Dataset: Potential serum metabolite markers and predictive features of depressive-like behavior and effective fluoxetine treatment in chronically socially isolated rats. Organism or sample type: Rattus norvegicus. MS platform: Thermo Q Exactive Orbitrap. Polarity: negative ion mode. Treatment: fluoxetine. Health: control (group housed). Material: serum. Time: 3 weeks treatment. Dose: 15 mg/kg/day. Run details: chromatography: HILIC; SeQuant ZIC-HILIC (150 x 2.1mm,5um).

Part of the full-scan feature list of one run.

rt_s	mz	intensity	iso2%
621	140.9873	8.6e4	-
621	89.0477	7.0e4	-
621	540.3304	7.0e4	-
621	170.8718	6.5e4	-
621	128.8794	6.0e4	-
621	131.0474	5.7e4	-
621	114.0209	3.0e4	-
621	159.8704	2.9e4	-
621	100.0049	2.2e4	-
621	174.0416	2.1e4	-
621	123.0101	1.8e4	-
621	89.0097	1.0e4	-
624	189.8588	5.5e5	-
624	158.8477	4.7e5	-
624	146.9398	3.6e5	-
624	89.0222	3.1e5	-
624	141.8691	2.6e5	-
624	166.8340	2.3e5	-
624	136.8643	2.1e5	-
624	201.8028	2.0e5	-
624	130.0521	1.6e5	-
624	235.9263	1.1e5	-
624	126.8823	9.2e4	-
624	125.8744	8.9e4	-
624	192.9294	6.3e4	-
624	178.8813	4.7e4	-
624	138.8612	3.7e4	-
624	139.0048	2.0e4	-
624	173.0828	1.7e4	-
627	100.9471	5.0e5	-
627	347.0750	9.0e4	-
627	229.9526	8.2e4	-
627	83.0254	7.0e4	-
627	233.9302	6.6e4	-
627	170.8341	6.4e4	-
627	192.9891	5.4e4	-
627	172.8308	4.4e4	-
627	263.0174	3.9e4	-
627	349.0723	2.9e4	-
627	98.0257	2.2e4	-
